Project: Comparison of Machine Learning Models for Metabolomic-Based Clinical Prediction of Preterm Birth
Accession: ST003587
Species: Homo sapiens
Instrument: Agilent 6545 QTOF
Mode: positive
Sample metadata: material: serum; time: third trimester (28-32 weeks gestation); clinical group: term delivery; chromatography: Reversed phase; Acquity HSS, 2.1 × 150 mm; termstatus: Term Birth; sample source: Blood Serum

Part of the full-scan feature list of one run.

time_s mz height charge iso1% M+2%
253 231.098 4.6e2 - - -
253 191.029 8.0e2 - - -
253 213.012 6.4e2 - - -
253 117.091 5.0e2 - - -
253 210.170 4.6e2 - - -
253 345.082 6.9e2 - - -
253 627.353 6.4e2 - - -
254 407.188 7.4e2 - - -
254 121.102 4.4e2 - - -
254 148.562 2.4e3 - - -
254 301.095 1.8e3 - - -
254 128.049 5.9e2 - - -
254 139.007 5.3e2 - - -
254 269.135 2.2e3 1 16 -
254 116.550 7.0e2 - - -
254 402.863 5.4e2 3 76 -
254 288.180 5.2e2 - - -
254 299.078 4.8e2 - - -
254 364.724 4.1e2 - - -
254 163.084 4.0e2 - - -
255 614.780 1.4e3 2 62 -
255 278.099 1.2e3 - - -
255 513.302 7.2e2 - - -
255 312.137 5.3e2 - - -
255 453.243 4.5e2 - - -
255 415.512 1.4e3 3 55 -
255 705.392 1.2e3 - - -
255 311.886 8.0e2 - - -
255 241.131 5.7e2 - - -
255 287.145 4.9e2 - - -
255 217.099 4.5e2 - - -
255 622.763 4.3e2 2 72 -
255 769.434 4.3e2 - - -
255 420.835 4.1e2 - - -
255 635.351 1.5e3 1 40 -
255 353.490 9.3e2 3 46 -
255 294.085 7.8e2 - - -
255 610.319 7.2e2 - - -
255 129.090 6.5e2 - - -
256 229.104 2.1e3 - - -
256 811.455 1.7e3 1 42 -
256 670.377 1.3e3 - - -
256 521.749 6.4e2 2 46 -
256 555.313 5.5e2 - - -
256 477.231 4.6e2 - - -
256 253.141 1.2e3 - - -
256 364.222 9.3e2 - - -
256 136.562 5.9e2 - - -
256 668.362 5.1e2 - - -
256 463.529 5.1e2 3 86 -
256 450.880 5.0e2 - - -
256 950.518 4.8e2 - - -
256 675.816 2.8e3 2 71 -
256 727.436 6.1e2 1 43 -
256 258.170 5.8e2 - - -
256 686.806 4.2e2 2 81 -
257 203.139 1.8e3 - - -
257 632.300 1.5e3 2 70 -
257 303.156 1.0e3 - - -
257 361.152 6.8e2 - - -
257 175.072 5.8e2 - - -
257 723.402 5.5e2 - - -
257 233.126 5.4e2 - - -
257 162.127 4.3e2 - - -
257 177.052 8.6e2 - - -
257 109.064 5.6e2 - - -
257 498.275 5.1e2 - - -
257 706.395 4.9e2 - - -
257 231.059 4.7e2 - - -
257 179.155 4.5e2 - - -
257 169.086 1.6e3 - - -
257 372.221 6.9e2 2 42 -
257 654.372 4.9e2 - - -
257 504.777 4.7e2 - - -
258 208.095 1.1e3 - - -
258 205.084 7.3e2 - - -
258 314.217 1.8e3 - - -
258 245.136 1.7e3 - - -
258 297.189 6.7e2 - - -
258 123.091 5.7e2 - - -
258 175.034 2.4e3 - - -
258 227.089 2.2e3 - - -
258 513.267 5.6e2 - - -
258 273.130 5.2e2 - - -
259 238.180 2.8e3 1 15 -
259 737.419 1.9e3 - - -
259 194.115 1.8e3 - - -
259 418.230 4.7e2 - - -
259 135.081 4.7e2 - - -
259 552.314 1.1e3 - - -
259 876.494 5.4e2 - - -
259 712.387 5.1e2 - - -
259 313.152 4.8e2 - - -
259 212.097 4.1e2 - - -
259 432.279 2.0e3 - - -
259 363.198 2.0e3 - - -
259 574.357 5.5e2 - - -
259 181.085 4.0e2 - - -
260 456.248 1.2e3 1 36 -
260 923.526 8.4e2 - - -
260 738.421 7.6e2 - - -
260 176.065 1.7e3 - - -
260 781.444 1.2e3 - - -
260 275.137 1.0e3 - - -
260 224.126 7.7e2 - - -
260 198.047 6.5e2 - - -
260 765.437 5.2e2 - - -
261 196.050 2.1e3 - - -
261 330.152 1.2e3 - - -
261 400.220 1.0e3 - - -
261 165.102 9.5e2 - - -
261 125.071 9.2e2 - - -
261 376.656 9.1e2 2 35 -
261 755.310 4.6e2 - - -
261 442.240 4.1e2 - - -
261 214.105 1.5e3 - - -
261 744.321 1.3e3 2 82 -
261 386.204 1.1e3 - - -
261 376.906 8.5e2 - - -
261 430.747 4.9e2 - - -
261 752.301 4.8e2 2 80 -
261 69.994 4.3e2 - - -
261 211.133 4.0e2 - - -
261 834.471 4.0e2 - - -
261 501.872 1.3e3 3 83 -
261 489.223 1.2e3 3 76 -
261 263.150 5.0e2 - - -
261 779.432 4.7e2 - - -
262 114.091 1.3e3 - - -
262 441.738 6.1e2 - - -
262 560.312 4.4e2 - - -
262 139.076 2.1e3 - - -
262 816.460 9.1e2 1 47 -
262 620.340 6.8e2 1 42 -
263 303.141 1.4e3 - - -
263 247.142 1.1e3 - - -
263 419.757 9.1e2 2 58 -
263 506.277 8.1e2 - - -
263 583.309 7.1e2 - - -
263 248.126 1.4e3 - - -
263 303.167 7.8e2 - - -
263 166.122 2.3e3 - - -
263 246.023 5.3e2 - - -
264 293.084 2.2e3 - - -
264 207.063 1.2e3 - - -
264 456.258 6.5e2 - - -
264 161.058 5.8e2 - - -
264 427.754 5.8e2 - - -
264 721.389 5.4e2 - - -
264 451.214 5.1e2 - - -
264 239.089 2.2e3 - - -
264 227.089 1.9e3 - - -
264 155.107 4.6e2 - - -
264 237.068 4.2e2 - - -
264 377.177 4.4e2 - - -
265 235.070 1.0e3 - - -
265 173.108 5.8e2 - - -
265 313.664 4.1e2 - - -
265 450.743 4.1e2 - - -
265 150.091 4.0e2 - - -
265 330.227 4.5e2 - - -
265 521.256 4.4e2 - - -
265 528.289 5.8e2 - - -
265 300.180 4.0e2 - - -
266 183.102 2.1e3 - - -
266 252.066 9.6e2 - - -
266 169.120 9.0e2 - - -
266 109.101 7.7e2 - - -
266 230.084 5.9e2 - - -
266 609.790 5.8e2 2 54 -
266 380.254 5.4e2 - - -
266 739.329 5.3e2 2 61 -
266 263.124 4.2e2 - - -
266 231.090 7.8e2 - - -
266 69.070 7.3e2 - - -
266 497.272 1.8e3 2 40 -
266 225.073 1.6e3 - - -
266 663.382 7.4e2 - - -
267 192.099 1.0e3 - - -
267 486.281 7.8e2 2 65 -
267 506.779 5.0e2 - - -
267 583.824 4.7e2 - - -
267 749.381 2.5e3 1 35 -
267 989.565 1.9e3 - - -
267 171.100 1.2e3 - - -
267 746.419 1.1e3 1 51 -
267 478.309 8.2e2 - - -
267 263.118 4.7e2 - - -
267 118.123 1.0e3 - - -
267 516.759 4.7e2 - - -
268 258.131 1.3e3 - - -
268 475.290 1.1e3 - - -
268 892.512 8.8e2 - - -
268 347.161 4.2e2 - - -
268 476.304 1.7e3 - - -
268 95.086 4.7e2 - - -
268 222.110 4.6e2 - - -
269 285.131 1.4e3 - - -
269 257.099 1.3e3 - - -
269 483.282 6.9e2 - - -
